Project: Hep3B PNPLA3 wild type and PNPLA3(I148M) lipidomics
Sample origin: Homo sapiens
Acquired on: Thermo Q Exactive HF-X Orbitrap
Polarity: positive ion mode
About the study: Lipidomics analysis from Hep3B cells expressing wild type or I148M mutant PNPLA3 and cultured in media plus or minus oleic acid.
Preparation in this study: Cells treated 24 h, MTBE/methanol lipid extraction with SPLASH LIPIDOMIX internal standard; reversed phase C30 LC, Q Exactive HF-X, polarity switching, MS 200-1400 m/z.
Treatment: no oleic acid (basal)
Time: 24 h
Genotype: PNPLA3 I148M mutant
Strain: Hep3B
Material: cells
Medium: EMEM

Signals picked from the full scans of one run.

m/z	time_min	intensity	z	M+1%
816.6476	16.14	2.3e7	1	52
824.6157	16.15	1.8e7	1	53
1152.7979	16.17	6.8e6	1	70
1162.8184	16.20	7.0e6	1	67
815.6936	16.33	1.5e7	1	30
645.5425	16.43	1.1e7	1	42
1136.8030	16.45	4.6e7	1	66
1153.8295	16.45	9.9e6	1	67
666.6027	16.47	8.1e6	-	-
671.5583	16.47	7.0e6	1	48
1216.0650	16.51	9.7e6	1	79
827.6999	16.51	8.0e6	1	55
614.5716	16.52	2.0e7	1	44
619.5270	16.52	1.5e7	1	42
341.3048	16.52	1.2e7	1	26
579.5344	16.52	9.1e6	1	40
313.2734	16.52	8.1e6	1	22
640.5872	16.54	1.4e7	1	47
648.6290	16.69	4.1e7	1	46
630.6185	16.69	3.4e7	1	47
670.6108	16.69	2.8e7	1	48
632.6330	16.69	1.1e7	1	42
692.6663	16.69	7.4e6	1	41
967.8801	16.75	1.4e7	1	72
801.6846	16.80	3.5e7	1	52
606.6182	16.84	1.6e7	1	45
622.6132	16.87	2.1e7	1	44
604.6027	16.87	1.9e7	1	45
644.5953	16.87	1.6e7	1	43
812.6973	17.06	3.2e7	1	53
834.6789	17.06	8.8e6	1	54
794.6866	17.06	8.7e6	1	53
841.7157	17.08	3.2e7	1	56
648.6289	17.10	3.5e7	1	48
630.6183	17.10	3.0e7	1	46
670.6106	17.10	2.4e7	1	48
692.6662	17.10	6.9e6	1	42
802.6319	17.12	1.0e7	1	52
852.6466	17.27	1.1e7	1	60
815.6999	17.33	2.1e8	1	53
967.8798	17.33	2.9e7	1	70
837.6815	17.33	1.7e7	1	50
1164.8340	17.37	1.3e7	1	69
618.6181	17.40	7.9e6	1	45
658.6115	17.40	7.6e6	1	41
636.6287	17.41	8.7e6	1	49
1266.1307	17.47	1.1e7	1	90
1283.1574	17.47	7.0e6	1	89
676.6604	17.67	8.6e6	1	49
698.6423	17.67	6.9e6	1	48
658.6497	17.67	6.8e6	1	48
608.6341	17.72	7.1e6	1	47
650.6444	17.89	8.1e7	1	47
632.6340	17.89	6.5e7	1	48
672.6265	17.89	3.4e7	1	46
634.6487	17.89	2.7e7	1	43
694.6818	17.89	8.9e6	1	46
840.7287	17.92	1.2e7	1	58
830.6632	18.07	1.1e7	1	55
812.6549	18.16	8.7e6	1	58
1440.9896	18.41	9.8e6	1	87
843.7310	18.49	1.8e7	1	54
882.7329	18.50	3.9e7	1	62
1467.0051	18.52	8.3e6	1	93
636.6649	18.58	1.2e7	1	47
678.6756	18.65	2.3e7	1	50
660.6650	18.65	1.7e7	1	48
700.6576	18.65	9.4e6	1	44
1416.9895	18.71	1.3e7	1	82
866.7227	18.73	2.5e7	1	76
840.7070	18.74	3.2e7	1	56
383.3304	18.77	8.0e6	1	28
1443.0051	18.79	2.6e7	1	89
892.7382	18.79	1.6e7	1	76
919.7561	18.86	8.4e6	-	-
968.7698	18.86	6.9e6	1	92
942.7541	18.88	1.5e7	1	70
1469.0211	18.91	2.3e7	1	88
816.7068	18.98	1.2e7	1	56
842.7228	19.01	1.3e7	-	-
766.6914	19.07	4.7e7	1	54
793.7099	19.07	2.0e7	1	32
880.7380	19.07	8.1e6	1	65
771.6466	19.07	7.2e6	1	55
740.6758	19.08	2.6e7	1	50
994.7851	19.08	1.6e7	1	89
918.7539	19.10	1.2e7	-	-
968.7697	19.11	5.3e7	1	69
1419.0051	19.14	8.2e6	1	85
819.7254	19.16	1.7e7	-	-
792.7070	19.17	3.2e7	-	-
1445.0206	19.19	2.6e7	1	86
868.7382	19.20	3.5e7	1	62
842.7225	19.20	2.7e7	1	59
1471.0363	19.26	3.0e7	1	90
880.7171	19.27	1.2e8	1	66
863.6907	19.27	4.2e7	1	60
907.7267	19.27	1.7e7	1	66
885.6724	19.27	1.1e7	1	64
970.7850	19.29	4.5e7	1	76
944.7695	19.30	6.9e7	1	67
996.8006	19.30	1.2e7	1	86
920.7694	19.38	1.3e8	1	68
818.7225	19.38	2.7e7	-	-
899.7090	19.38	1.9e7	1	63
806.7225	19.38	1.6e7	1	59
894.7538	19.39	2.7e8	1	66
868.7382	19.39	2.0e8	1	62
780.7067	19.39	2.2e7	1	50
873.6931	19.39	1.5e7	1	57
915.6833	19.41	7.5e6	1	67
946.7850	19.46	6.9e7	1	71
925.7244	19.49	1.3e7	1	70
832.7382	19.49	1.2e7	1	66
996.8002	19.49	1.1e7	1	82
883.7576	19.49	6.9e6	-	-
970.7853	19.52	8.0e6	1	74
882.7540	19.57	9.3e6	-	-
972.8005	19.58	2.8e7	1	72
1447.0360	19.58	1.1e7	1	86
1473.0513	19.60	1.1e7	1	92
849.6937	19.60	8.3e6	1	59
844.7383	19.61	8.9e7	1	61
875.7091	19.61	1.2e7	1	66
901.7244	19.61	9.8e6	1	71
870.7540	19.63	1.6e8	1	62
681.6500	19.63	1.4e7	-	-
934.7850	19.66	2.4e7	1	71
826.6968	19.66	8.2e6	1	32
575.5029	19.67	7.9e6	1	43
908.7694	19.68	5.4e7	1	68
799.6779	19.68	2.1e7	1	57
521.4561	19.68	1.5e7	1	43
794.7227	19.70	4.2e8	1	54
1571.4116	19.70	1.0e7	1	96
1597.4269	19.70	8.5e6	1	105
850.7470	19.70	7.6e6	1	54
820.7382	19.71	3.0e8	1	58
768.7070	19.71	2.3e8	1	51
882.7536	19.71	3.2e7	1	63
549.4873	19.71	1.9e7	1	43
495.4402	19.71	1.8e7	1	36
523.4718	19.71	1.7e7	1	35
773.6623	19.71	1.1e7	1	55
825.6938	19.73	1.6e7	-	-
551.5032	19.73	7.6e6	1	39
547.4715	19.73	7.4e6	1	36
996.8007	19.74	7.3e6	1	68
846.7539	19.77	1.9e8	1	65
896.7694	19.79	1.6e8	1	63
901.7247	19.79	8.2e6	1	67
870.7539	19.82	1.1e8	1	62
1024.8320	19.82	1.8e7	1	96
875.7090	19.82	7.6e6	1	56
851.7095	19.83	1.1e7	-	-
998.8165	19.85	5.4e7	1	71
884.7695	19.88	3.6e7	1	61
782.7226	19.88	1.4e7	1	52
877.7243	19.88	1.1e7	1	53
872.7691	19.89	1.3e8	1	62
910.7850	19.89	2.8e7	1	68
858.7541	19.89	1.6e7	1	60
972.8004	19.92	5.6e7	1	72
953.7560	19.92	1.2e7	1	65
948.8006	19.93	2.6e8	1	74
978.8101	19.95	8.8e6	1	74
922.7850	19.96	8.2e8	1	65
834.7537	19.96	1.1e8	1	56
927.7406	19.96	2.4e7	1	64
577.5184	19.96	1.2e7	1	38
943.7145	19.96	9.9e6	1	67
1827.5375	19.96	7.2e6	1	113
808.7380	19.98	1.0e8	1	58
1801.5227	19.98	7.5e6	1	114
896.7694	19.99	7.0e8	1	62
551.5029	19.99	1.0e7	1	42
782.7224	20.01	4.1e7	1	53
901.7247	20.01	2.3e7	1	72
917.6988	20.01	9.2e6	1	61
974.8162	20.02	5.0e7	1	73
1000.8318	20.02	2.6e7	1	79
886.7850	20.04	2.9e7	1	67
860.7694	20.05	6.6e7	1	61
820.7381	20.05	3.0e7	1	63
929.7556	20.11	1.7e7	1	68
924.8005	20.13	3.7e8	1	68
903.7403	20.13	2.0e7	1	59
912.7992	20.13	1.4e7	-	-
954.8114	20.14	6.8e6	1	52
898.7850	20.16	5.2e8	1	63
950.8157	20.16	1.1e8	1	69
976.8307	20.16	3.9e7	1	67
877.7245	20.16	7.8e6	1	69
872.7694	20.17	3.0e8	1	62
1026.8472	20.17	1.0e7	1	60
1685.5465	20.19	7.9e6	-	-
1729.5212	20.19	6.9e6	1	137
962.8154	20.19	6.8e6	1	65
829.7976	20.20	7.7e8	1	55
570.5466	20.20	5.2e7	1	36
828.7914	20.20	4.7e7	-	-
1641.5652	20.20	2.2e7	1	102
1686.5530	20.20	1.4e7	1	98
603.5338	20.20	1.3e7	1	50
856.8085	20.20	6.9e6	1	72
1660.5367	20.21	2.9e7	1	117
848.7694	20.23	1.1e9	1	58
577.5184	20.23	5.0e7	1	43
1679.5059	20.23	3.2e7	1	103
1634.5210	20.23	3.1e7	1	96
575.5028	20.23	2.7e7	1	41
822.7539	20.24	1.1e9	1	58
549.4871	20.24	6.7e7	1	39
1653.4901	20.24	4.9e7	1	118
936.8006	20.24	2.0e7	1	66
827.7093	20.24	1.5e7	1	60
878.7795	20.24	7.2e6	1	58
1627.4743	20.26	4.9e7	1	111
796.7381	20.27	5.3e8	1	54
523.4715	20.27	4.7e7	1	45
551.5031	20.27	4.1e7	1	42
1601.4584	20.27	2.9e7	1	114
910.7850	20.27	2.3e7	1	60
1575.4419	20.27	1.2e7	1	106
950.8161	20.29	9.9e7	1	71
601.5182	20.29	1.4e7	1	38
801.6942	20.29	9.6e6	1	58
874.7850	20.30	5.4e8	1	61
1705.5209	20.32	1.3e7	1	108
1731.5366	20.32	8.1e6	1	120
924.8006	20.33	1.4e8	1	64
964.8314	20.33	1.4e7	1	71
879.7406	20.33	1.4e7	1	63
938.8160	20.35	4.0e7	1	68
853.7250	20.35	1.8e7	1	64
904.7944	20.35	7.6e6	1	64
898.7850	20.36	7.8e7	1	65
1002.8476	20.38	1.6e7	1	79
900.8005	20.41	3.6e8	1	65
810.7537	20.41	4.1e7	1	54
905.7559	20.41	1.5e7	1	67
912.8005	20.42	4.4e7	1	66
976.8319	20.44	4.5e7	1	76
886.7851	20.44	2.9e7	1	61
1054.8788	20.44	6.9e6	1	75
888.8005	20.45	1.6e8	1	65
369.3513	20.45	6.8e6	1	29
862.7853	20.47	5.6e8	1	60
867.7406	20.47	1.9e7	1	58
1028.8631	20.47	1.1e7	1	83
589.5184	20.47	1.0e7	1	47
1707.5362	20.47	8.4e6	1	99
1681.5226	20.48	9.3e6	1	118
836.7696	20.50	5.0e8	1	58
950.8163	20.50	1.8e8	1	71
563.5028	20.50	2.2e7	1	37
841.7249	20.50	1.7e7	1	57
1655.5058	20.51	7.7e6	1	125
537.4872	20.53	1.1e7	1	48
924.8008	20.54	3.1e8	1	65
810.7539	20.54	1.8e8	1	55
929.7563	20.54	8.7e6	1	72
978.8476	20.56	1.9e8	1	68
1002.8476	20.56	4.2e7	1	70
952.8320	20.59	6.3e8	1	68
957.7870	20.59	2.2e7	1	64
1008.8571	20.59	7.8e6	1	63
931.7716	20.62	1.5e7	1	73
822.7532	20.62	7.2e6	-	-
926.8163	20.63	5.0e8	1	67
940.8304	20.63	1.4e7	1	69
1004.8602	20.63	1.4e7	1	80
369.3511	20.65	1.2e8	1	31
714.6174	20.65	1.0e8	1	55
1411.2015	20.65	3.4e7	1	105
914.8163	20.65	3.4e7	1	62
907.7711	20.66	1.4e7	1	54
902.8158	20.68	7.3e8	1	66
1573.3846	20.68	8.6e6	1	140
900.8005	20.69	1.6e8	1	67
603.5339	20.69	6.3e7	1	48
1761.5827	20.69	4.4e7	1	96
881.7554	20.69	2.5e7	1	68
932.8253	20.69	1.0e7	1	62
1785.5808	20.69	1.0e7	1	131
876.8006	20.71	2.0e9	1	62
1735.5682	20.71	1.0e8	1	118
1759.5703	20.71	1.1e7	1	123
1741.5222	20.71	7.6e6	1	50
884.4453	20.71	6.8e6	1	58
1709.5530	20.72	1.2e8	1	125
577.5184	20.73	1.5e8	1	38
850.7851	20.75	2.2e9	1	60
1683.5373	20.75	1.5e8	1	124
855.7404	20.75	2.1e7	1	58
906.8094	20.75	9.2e6	1	66
824.7696	20.78	1.4e9	1	57
551.5028	20.78	1.7e8	1	39
1657.5214	20.78	1.1e8	1	118
549.4869	20.78	9.4e6	1	43
1663.4765	20.78	8.6e6	1	57
1631.5060	20.79	6.7e7	1	109
523.4713	20.79	9.1e6	1	30
829.7245	20.81	1.9e7	1	54
579.5340	20.81	1.6e7	1	38
952.8317	20.82	3.9e7	1	70
914.8164	20.82	7.4e6	1	84
966.8473	20.84	2.2e7	1	68
907.7713	20.84	7.0e6	1	62
926.8161	20.85	2.7e7	1	66
881.7560	20.85	1.4e7	1	68
940.8314	20.87	2.9e7	1	73
1004.8634	20.88	1.3e7	1	70
916.8318	20.90	1.1e8	1	66
838.7850	20.90	1.1e8	1	57
957.8563	20.90	1.0e7	-	-
928.8316	20.91	1.7e8	1	70
369.3512	20.91	3.8e7	1	29
690.6178	20.91	1.9e7	1	49
1363.2024	20.91	9.6e6	1	101
890.8164	20.94	4.7e8	1	64
914.8162	20.94	2.1e7	1	59
895.7717	20.94	1.8e7	1	62
1737.5850	20.96	9.8e6	1	114
869.7560	20.97	2.8e7	1	62
591.5341	20.97	2.1e7	1	46
978.8474	20.97	1.9e7	1	68
864.8008	20.99	7.5e8	1	61
1711.5690	20.99	1.5e7	1	122
920.8255	20.99	1.2e7	1	61
716.6330	20.99	1.2e7	1	52
885.7304	20.99	8.2e6	1	57
1006.8787	21.00	3.2e7	1	76
1685.5525	21.00	8.7e6	1	138
838.7853	21.02	4.0e8	1	59
565.5185	21.02	2.2e7	1	40
952.8322	21.03	4.7e7	1	67
843.7407	21.03	1.8e7	1	60
894.8100	21.03	7.2e6	1	66
980.8634	21.06	1.7e8	1	73
985.8187	21.06	6.9e6	1	80
369.3512	21.08	4.1e7	1	31
742.6491	21.08	3.1e7	1	53
954.8477	21.09	2.6e8	1	68
959.8031	21.09	1.0e7	1	80
942.8460	21.11	1.3e7	1	75
930.8474	21.12	4.0e8	1	68
935.8028	21.12	1.4e7	1	71
701.6186	21.14	4.0e7	-	-
909.7876	21.14	2.9e7	1	67
631.5650	21.14	1.7e7	1	47
1817.6455	21.14	1.5e7	1	113
925.7620	21.14	8.8e6	1	55
960.8563	21.15	1.3e7	1	72
904.8319	21.16	1.3e9	1	64
928.8315	21.16	7.8e7	1	71
1791.6304	21.16	4.4e7	1	118
1765.6157	21.18	5.3e7	1	125
603.5341	21.18	1.2e7	1	46
605.5496	21.19	5.4e7	1	47
878.8164	21.21	2.0e9	1	60
1739.5998	21.21	9.1e7	1	124
577.5184	21.21	4.7e7	1	36
883.7713	21.21	3.1e7	1	59
934.8425	21.21	1.2e7	1	59
1713.5842	21.24	6.7e7	1	132
852.8009	21.25	1.6e9	1	59
579.5341	21.25	9.4e7	1	40
1687.5687	21.25	6.6e7	1	114
551.5028	21.25	4.9e7	1	40
857.7559	21.27	3.2e7	1	57
908.8247	21.27	9.9e6	1	79
873.7301	21.28	7.2e6	1	65
666.6185	21.30	2.4e7	1	56
1263.1708	21.30	1.4e7	1	95
369.3512	21.31	2.1e8	1	30
1211.1397	21.31	1.4e7	1	95
692.6335	21.33	5.2e7	1	53
1289.1873	21.33	1.4e7	1	95
982.8789	21.34	3.5e7	1	96
944.8633	21.34	2.8e7	1	71
918.8480	21.37	1.6e8	1	67
956.8635	21.39	6.4e7	1	67
718.6488	21.39	2.6e7	1	62
1006.8789	21.39	1.2e7	1	70
923.8031	21.39	7.4e6	1	71
723.6013	21.39	7.3e6	1	51
892.8323	21.42	3.5e8	1	64
897.7872	21.42	2.0e7	1	58
1008.8938	21.46	1.9e7	1	71
871.7719	21.46	1.3e7	1	65
866.8165	21.48	2.6e8	1	60
980.8632	21.48	8.8e6	1	73
1291.2021	21.49	7.6e6	1	92
1381.2490	21.51	1.7e7	1	110
749.6196	21.52	1.3e7	1	50
744.6645	21.54	4.0e8	1	58
369.3511	21.54	3.4e8	1	31
1471.2954	21.54	9.9e7	1	111
958.8785	21.54	8.2e7	1	70
